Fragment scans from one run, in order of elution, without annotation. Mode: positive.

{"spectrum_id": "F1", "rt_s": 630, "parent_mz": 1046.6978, "ions": [[226.9524, 24.40], [362.9252, 8.48], [430.9094, 14.18], [498.8991, 6.34], [621.4230, 6.18], [737.4803, 5.47], [911.6248, 5.55], [1023.6942, 5.70], [1024.2059, 5.86], [1046.7080, 100.00]]}

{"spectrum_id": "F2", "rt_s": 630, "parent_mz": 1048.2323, "ions": [[226.9523, 1.20], [706.4830, 0.87], [1023.6964, 0.98], [1044.7056, 1.22], [1045.2532, 1.68], [1045.7605, 1.57], [1046.2544, 1.68], [1046.6215, 1.30], [1046.7114, 11.53], [1048.2319, 100.00]]}

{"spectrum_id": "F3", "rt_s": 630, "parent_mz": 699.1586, "ions": [[117.0925, 78.91], [226.9523, 96.00], [247.8313, 44.78], [267.1794, 41.58], [380.2477, 42.97], [389.2519, 59.23], [447.2958, 44.38], [525.3519, 43.97], [696.4674, 100.00], [696.8082, 46.39]]}

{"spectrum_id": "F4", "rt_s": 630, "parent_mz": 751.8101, "ions": [[705.7950, 30.44], [706.1440, 71.97], [706.4860, 95.17], [706.8169, 62.06], [707.4816, 25.61], [709.3718, 31.40], [748.4966, 39.84], [749.5084, 100.00], [749.8422, 66.16], [750.1760, 58.20]]}

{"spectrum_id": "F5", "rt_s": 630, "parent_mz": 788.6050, "ions": [[124.0868, 18.34], [187.0360, 100.00], [226.9532, 30.44], [445.2393, 16.96], [706.4931, 28.03], [706.8281, 15.22], [785.5210, 56.92], [786.0270, 54.86], [786.5355, 60.89], [788.6035, 54.86]]}

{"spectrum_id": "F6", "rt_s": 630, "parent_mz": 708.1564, "ions": [[705.4726, 5.35], [705.8076, 5.15], [706.1520, 83.11], [706.4872, 100.00]]}

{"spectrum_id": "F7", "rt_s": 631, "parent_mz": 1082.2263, "ions": [[226.9534, 14.28], [1046.7162, 13.16], [1047.2000, 24.87], [1047.7271, 88.57], [1048.2302, 100.00], [1048.7307, 69.48], [1049.2433, 18.40], [1049.7218, 6.88], [1050.2480, 6.06], [1082.2263, 10.17]]}

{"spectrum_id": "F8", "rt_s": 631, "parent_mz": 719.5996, "ions": [[90.9770, 17.86], [226.9516, 51.32], [696.1422, 21.42], [701.5141, 18.51], [701.5864, 81.84], [702.5901, 22.08], [715.4973, 24.35], [715.8146, 47.07], [716.1528, 40.58], [719.6019, 100.00]]}

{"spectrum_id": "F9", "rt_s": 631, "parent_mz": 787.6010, "ions": [[90.9774, 11.58], [187.0378, 69.63], [226.9541, 30.22], [706.1550, 16.66], [706.4871, 12.01], [706.8184, 20.06], [784.2023, 10.88], [785.5146, 85.45], [786.0182, 63.28], [787.6024, 100.00]]}

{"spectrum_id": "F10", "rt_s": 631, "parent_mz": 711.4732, "ions": [[366.1385, 9.35], [686.8142, 11.22], [687.1326, 20.03], [706.8217, 9.62], [707.1491, 22.08], [707.4880, 84.23], [707.8224, 100.00], [708.1520, 34.47], [708.4812, 12.73], [711.4787, 23.95]]}

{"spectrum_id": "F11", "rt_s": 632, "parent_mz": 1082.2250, "ions": [[226.9528, 10.80], [1046.6975, 11.34], [1047.2094, 6.20], [1047.2520, 5.94], [1047.6257, 6.46], [1047.7333, 100.00], [1048.2328, 94.68], [1048.7354, 46.07], [1049.2390, 28.78], [1082.2240, 22.68]]}

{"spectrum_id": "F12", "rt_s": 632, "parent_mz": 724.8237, "ions": [[685.4355, 28.12], [686.4381, 9.22], [705.8085, 5.04], [706.1542, 90.92], [706.4861, 100.00], [706.8224, 49.44], [707.1533, 18.47], [707.4818, 7.17], [721.6318, 6.74], [724.8315, 10.44]]}

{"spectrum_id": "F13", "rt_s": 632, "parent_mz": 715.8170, "ions": [[226.9523, 32.37], [430.9148, 18.05], [701.5859, 50.15], [702.5815, 20.63], [712.1522, 30.08], [712.4870, 23.21], [712.8550, 18.05], [713.4691, 17.48], [713.9880, 17.48], [715.8154, 100.00]]}

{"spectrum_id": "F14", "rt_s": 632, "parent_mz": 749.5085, "ions": [[226.9543, 13.88], [389.2504, 11.41], [706.1494, 73.24], [706.4882, 100.00], [706.8190, 46.44], [707.1567, 19.51], [707.4927, 17.85], [725.1784, 11.57], [747.4860, 21.66], [749.5107, 83.15]]}

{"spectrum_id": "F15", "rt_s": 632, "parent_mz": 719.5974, "ions": [[226.9466, 39.94], [430.9149, 20.43], [447.9087, 22.60], [701.5851, 80.81], [702.5899, 33.74], [715.4901, 31.27], [715.8112, 72.12], [716.1474, 100.00], [716.4936, 55.13], [719.5869, 83.30]]}

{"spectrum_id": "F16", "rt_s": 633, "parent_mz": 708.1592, "ions": [[705.8067, 2.67], [706.1516, 84.38], [706.4862, 100.00]]}

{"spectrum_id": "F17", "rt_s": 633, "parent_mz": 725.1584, "ions": [[685.4404, 22.16], [686.4408, 10.56], [705.4623, 3.37], [706.1526, 96.00], [706.4843, 100.00], [706.8210, 54.39], [707.1561, 26.46], [707.4905, 4.55], [721.6266, 6.30], [725.1614, 19.36]]}

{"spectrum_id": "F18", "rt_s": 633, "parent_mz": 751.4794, "ions": [[437.1961, 14.95], [706.1499, 48.95], [706.4840, 100.00], [706.8273, 51.95], [707.1489, 25.68], [709.3824, 13.29], [725.1694, 13.44], [749.1758, 16.02], [749.5056, 80.37], [749.8357, 67.09]]}

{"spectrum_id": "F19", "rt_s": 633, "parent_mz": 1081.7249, "ions": [[1046.7023, 11.19], [1047.2061, 8.79], [1047.5985, 10.67], [1047.7296, 100.00], [1048.2285, 97.80], [1048.7325, 74.07], [1049.2390, 33.89], [1049.7373, 14.12], [1077.2482, 11.51], [1077.7495, 10.25]]}

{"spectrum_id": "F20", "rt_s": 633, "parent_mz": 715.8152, "ions": [[226.9510, 14.40], [700.1341, 7.42], [701.5818, 19.69], [702.5907, 8.56], [712.1433, 17.69], [712.4869, 20.54], [713.1560, 8.70], [713.4679, 7.84], [713.6024, 8.84], [715.8153, 100.00]]}

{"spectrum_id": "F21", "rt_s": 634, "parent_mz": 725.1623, "ions": [[685.4390, 19.12], [686.4397, 9.15], [706.1522, 89.40], [706.4875, 100.00], [706.8197, 58.01], [707.1573, 19.85], [707.4872, 6.82], [721.6313, 4.22], [722.6398, 3.39], [725.1553, 19.46]]}

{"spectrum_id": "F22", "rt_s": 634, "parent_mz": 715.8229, "ions": [[226.9536, 12.22], [409.2707, 10.16], [701.5850, 24.78], [711.8311, 10.16], [712.1299, 14.62], [712.4755, 21.17], [712.9915, 11.36], [713.4521, 13.77], [713.5832, 8.78], [715.8187, 100.00]]}

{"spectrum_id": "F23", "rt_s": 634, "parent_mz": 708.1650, "ions": [[706.1518, 79.64], [706.4860, 100.00]]}

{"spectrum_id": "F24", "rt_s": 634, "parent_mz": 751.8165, "ions": [[706.1490, 58.69], [706.4838, 100.00], [706.8158, 44.85], [707.1507, 33.45], [707.4924, 18.51], [725.1586, 15.08], [725.4905, 23.16], [749.5170, 39.70], [749.8462, 53.32], [750.1740, 32.84]]}

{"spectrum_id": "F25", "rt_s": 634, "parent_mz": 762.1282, "ions": [[101.0712, 100.00], [158.9663, 10.19], [226.9506, 35.84], [445.2323, 12.30], [706.1525, 90.33], [706.4822, 90.87], [706.8194, 55.18], [707.1599, 35.99], [707.4989, 10.98], [715.8162, 8.86]]}

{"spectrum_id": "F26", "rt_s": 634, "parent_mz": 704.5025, "ions": [[226.9523, 71.68], [247.8313, 28.96], [325.2216, 39.72], [365.1363, 40.65], [430.9137, 63.04], [447.2917, 33.98], [563.3837, 28.22], [621.4205, 30.49], [679.4572, 34.59], [704.5009, 100.00]]}

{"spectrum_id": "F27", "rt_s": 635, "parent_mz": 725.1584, "ions": [[685.4358, 16.10], [686.4402, 12.37], [706.1518, 100.00], [706.2410, 3.49], [706.4850, 95.80], [706.8203, 55.76], [707.1508, 26.81], [707.4926, 10.05], [721.6371, 4.38], [725.1593, 26.20]]}

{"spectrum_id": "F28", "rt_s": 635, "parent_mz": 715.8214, "ions": [[117.0938, 7.54], [226.9528, 5.63], [447.8921, 6.23], [701.5926, 20.00], [702.6057, 7.90], [712.1467, 11.02], [712.4875, 14.97], [712.5916, 5.99], [713.9835, 6.47], [715.8152, 100.00]]}

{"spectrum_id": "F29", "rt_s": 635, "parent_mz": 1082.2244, "ions": [[226.9519, 20.23], [362.9293, 9.80], [1046.6995, 8.20], [1047.6318, 6.06], [1047.7311, 100.00], [1048.2345, 82.71], [1048.7310, 62.99], [1049.2301, 23.89], [1049.7321, 14.71], [1050.2277, 6.24]]}

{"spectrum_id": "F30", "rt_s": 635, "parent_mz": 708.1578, "ions": [[706.1517, 82.23], [706.4865, 100.00]]}

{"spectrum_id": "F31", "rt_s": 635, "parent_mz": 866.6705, "ions": [[158.9639, 15.34], [226.9538, 24.26], [430.9201, 9.39], [706.1465, 9.87], [862.2632, 14.50], [862.9299, 10.58], [863.5673, 14.98], [863.6718, 9.75], [864.5670, 10.35], [866.6746, 100.00]]}

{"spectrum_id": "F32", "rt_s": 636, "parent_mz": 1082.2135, "ions": [[158.9632, 6.59], [226.9466, 9.62], [362.9295, 5.43], [1047.7281, 75.15], [1048.2324, 100.00], [1048.7336, 51.27], [1049.2316, 14.87], [1049.7363, 8.81], [1077.7473, 7.84], [1078.2449, 5.88]]}

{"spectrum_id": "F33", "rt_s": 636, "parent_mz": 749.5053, "ions": [[706.1505, 68.46], [706.4852, 100.00], [706.8203, 54.39], [707.1503, 42.97], [724.8249, 24.00], [725.1628, 50.98], [725.4929, 34.96], [725.8224, 15.26], [747.4935, 24.60], [749.5086, 44.90]]}

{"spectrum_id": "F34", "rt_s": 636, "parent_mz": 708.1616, "ions": [[706.1532, 79.79], [706.4879, 100.00]]}

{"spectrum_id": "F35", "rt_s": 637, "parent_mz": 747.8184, "ions": [[706.1628, 95.41], [706.4896, 92.43], [706.8177, 63.53], [709.3833, 30.00], [724.8174, 52.98], [725.1570, 100.00], [725.4904, 30.27], [725.8353, 68.65], [726.1703, 37.57], [744.8320, 39.18]]}

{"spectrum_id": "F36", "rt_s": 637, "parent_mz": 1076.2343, "ions": [[226.9556, 29.08], [362.9208, 19.92], [430.9160, 12.12], [498.9012, 14.81], [1047.7286, 87.06], [1048.2343, 38.77], [1048.7310, 23.83], [1049.2501, 10.77], [1053.7498, 8.61], [1076.2319, 100.00]]}

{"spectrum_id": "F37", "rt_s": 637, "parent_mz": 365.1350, "ions": [[90.9777, 8.61], [158.9646, 10.08], [159.9746, 0.52], [163.0025, 0.64], [226.9513, 13.33], [227.9552, 1.27], [243.1011, 1.10], [363.2532, 0.60], [365.1369, 100.00]]}

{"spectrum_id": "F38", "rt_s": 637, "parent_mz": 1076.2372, "ions": [[226.9516, 20.65], [706.1556, 5.84], [1047.5538, 6.70], [1047.7401, 41.31], [1048.2307, 49.07], [1048.7413, 23.02], [1049.2355, 12.43], [1053.2303, 8.65], [1073.7650, 9.19], [1076.2288, 100.00]]}

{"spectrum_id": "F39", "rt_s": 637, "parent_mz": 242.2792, "ions": [[86.1077, 38.84], [90.9815, 100.00], [175.0065, 24.72], [175.9537, 43.55], [196.1351, 23.53]]}

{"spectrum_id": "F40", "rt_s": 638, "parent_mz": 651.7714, "ions": [[226.9520, 4.77], [337.1044, 100.00], [338.1078, 19.29], [339.1082, 3.60], [515.8942, 3.02], [648.1083, 3.12], [648.4483, 9.74], [648.6144, 3.12], [649.4373, 3.16], [651.7778, 17.44]]}

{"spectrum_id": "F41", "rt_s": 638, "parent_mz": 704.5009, "ions": [[158.9648, 30.83], [226.9527, 97.90], [362.9293, 35.84], [365.1414, 35.84], [380.2495, 32.64], [430.9138, 72.75], [447.2930, 38.06], [498.9021, 31.25], [679.4620, 37.35], [704.4955, 100.00]]}

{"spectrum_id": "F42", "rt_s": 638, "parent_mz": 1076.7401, "ions": [[158.9649, 15.26], [226.9523, 33.57], [430.9155, 9.28], [1047.7375, 48.59], [1048.2280, 44.33], [1048.7385, 36.89], [1049.2349, 8.67], [1049.3262, 7.08], [1053.2240, 13.43], [1076.7444, 100.00]]}

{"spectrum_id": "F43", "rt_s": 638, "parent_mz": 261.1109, "ions": [[90.9756, 53.36], [136.0768, 56.69], [138.8507, 76.70], [180.1308, 53.36], [189.0934, 100.00], [206.0906, 93.34], [220.1361, 66.68], [245.1534, 73.37], [259.2838, 66.68]]}

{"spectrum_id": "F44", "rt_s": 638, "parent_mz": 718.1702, "ions": [[226.9545, 4.77], [700.1436, 5.18], [702.5952, 3.67], [710.9440, 3.30], [715.4865, 89.01], [715.7263, 3.93], [715.8215, 100.00], [716.0152, 2.99], [716.1547, 57.86], [716.4865, 23.05]]}

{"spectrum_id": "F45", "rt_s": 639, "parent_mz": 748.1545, "ions": [[226.9472, 39.26], [706.1497, 63.33], [706.4914, 77.00], [706.8236, 36.23], [724.8243, 84.18], [725.1577, 60.11], [725.5013, 100.00], [725.8312, 45.56], [726.1707, 34.50], [744.5007, 31.03]]}

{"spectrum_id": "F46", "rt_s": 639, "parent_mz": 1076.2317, "ions": [[226.9516, 25.27], [294.9350, 6.16], [430.9189, 5.78], [770.8502, 8.67], [1047.7312, 31.20], [1048.2303, 19.56], [1048.7423, 10.20], [1049.2847, 5.48], [1053.2296, 8.91], [1076.2323, 100.00]]}

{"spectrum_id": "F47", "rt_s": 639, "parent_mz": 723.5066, "ions": [[226.9516, 16.87], [685.4383, 61.52], [686.4396, 26.20], [706.1531, 100.00], [706.4845, 64.21], [706.8142, 13.95], [707.1284, 5.94], [720.6125, 9.80], [721.6337, 19.23], [721.8072, 6.41]]}

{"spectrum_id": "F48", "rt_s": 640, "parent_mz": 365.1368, "ions": [[90.9782, 13.18], [158.9660, 7.76], [161.0169, 0.66], [163.0141, 0.62], [184.8883, 0.60], [226.9522, 13.20], [227.9597, 0.96], [243.1017, 1.08], [348.9126, 0.76], [365.1382, 100.00]]}

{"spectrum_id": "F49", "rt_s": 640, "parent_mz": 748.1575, "ions": [[706.1542, 56.74], [706.4896, 21.83], [706.8161, 20.50], [724.8221, 87.30], [725.1567, 65.67], [725.4992, 90.33], [725.8325, 100.00], [726.1782, 40.99], [726.5043, 26.56], [744.8464, 22.77]]}

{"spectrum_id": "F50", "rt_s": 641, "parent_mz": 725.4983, "ions": [[685.4391, 16.21], [686.4424, 7.45], [706.1545, 40.45], [706.4879, 47.58], [706.8252, 28.74], [707.1542, 9.75], [707.4960, 6.00], [723.8440, 3.35], [723.9913, 3.44], [725.4965, 100.00]]}

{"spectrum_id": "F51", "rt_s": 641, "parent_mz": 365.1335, "ions": [[90.9771, 7.06], [158.9655, 11.34], [162.9957, 2.01], [226.9538, 11.52], [228.9552, 0.80], [243.1034, 1.67], [338.7360, 0.84], [363.1764, 1.21], [363.2445, 1.33], [365.1363, 100.00]]}

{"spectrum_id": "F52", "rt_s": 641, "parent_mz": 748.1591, "ions": [[706.1515, 19.41], [706.4875, 34.91], [706.8022, 16.85], [724.8250, 69.14], [725.1564, 73.73], [725.4988, 100.00], [725.8353, 84.62], [726.1734, 47.58], [726.5028, 27.64], [745.6051, 14.01]]}

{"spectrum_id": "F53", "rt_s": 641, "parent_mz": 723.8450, "ions": [[685.4445, 54.35], [686.4434, 13.54], [706.1548, 100.00], [706.4913, 99.90], [706.8231, 35.33], [707.1633, 10.50], [720.5075, 8.54], [721.4933, 13.54], [721.6432, 19.34], [723.8405, 17.47]]}

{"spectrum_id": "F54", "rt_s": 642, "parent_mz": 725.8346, "ions": [[685.4415, 10.65], [686.4447, 4.28], [706.1530, 26.55], [706.4890, 31.41], [706.8240, 20.02], [707.1609, 11.05], [707.4897, 2.49], [723.8474, 2.12], [724.1834, 3.03], [725.8350, 100.00]]}

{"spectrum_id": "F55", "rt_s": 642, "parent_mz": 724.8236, "ions": [[685.4346, 25.05], [686.4360, 8.79], [706.1543, 34.94], [706.4901, 39.40], [706.8214, 25.38], [707.1609, 3.96], [707.4882, 2.81], [721.6321, 4.62], [723.1638, 3.47], [724.8229, 100.00]]}

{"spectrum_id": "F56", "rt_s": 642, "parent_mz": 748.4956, "ions": [[226.9554, 12.89], [706.4843, 25.34], [707.1518, 14.37], [724.8266, 54.54], [725.1599, 62.99], [725.4938, 100.00], [725.8376, 74.41], [726.1627, 54.05], [726.4971, 29.30], [744.5040, 15.83]]}

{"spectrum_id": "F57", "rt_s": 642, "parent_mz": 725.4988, "ions": [[685.4406, 7.81], [686.4461, 4.39], [706.1537, 16.13], [706.4876, 15.34], [706.8230, 9.95], [707.1593, 4.39], [723.1659, 1.54], [723.4966, 1.72], [723.8423, 3.30], [725.4994, 100.00]]}

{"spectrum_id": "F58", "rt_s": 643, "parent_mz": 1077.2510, "ions": [[226.9534, 21.78], [362.9326, 8.49], [430.9219, 7.80], [1047.7321, 10.65], [1048.2432, 12.02], [1048.7402, 7.40], [1049.2156, 6.38], [1073.7552, 5.29], [1075.7368, 79.58], [1077.2494, 100.00]]}

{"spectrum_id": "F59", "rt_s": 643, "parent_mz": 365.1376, "ions": [[90.9773, 9.43], [158.9659, 10.82], [160.9681, 0.71], [221.1809, 0.75], [226.9009, 0.93], [226.9510, 5.36], [243.1074, 1.57], [244.0978, 0.79], [363.2454, 2.14], [365.1374, 100.00]]}

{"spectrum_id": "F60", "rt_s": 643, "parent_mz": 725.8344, "ions": [[685.4385, 7.44], [686.4380, 2.38], [706.1489, 10.71], [706.4874, 14.79], [706.8188, 7.68], [707.1550, 3.02], [723.5082, 1.70], [724.1766, 1.68], [724.2559, 2.06], [725.8348, 100.00]]}

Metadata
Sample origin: Homo sapiens
Acquired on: maXis
Preparation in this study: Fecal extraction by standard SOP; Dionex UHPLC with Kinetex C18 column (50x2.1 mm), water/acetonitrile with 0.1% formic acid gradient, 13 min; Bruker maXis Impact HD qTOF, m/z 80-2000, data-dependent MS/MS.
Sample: material: feces
Dataset: Danone fermentation study
Accession: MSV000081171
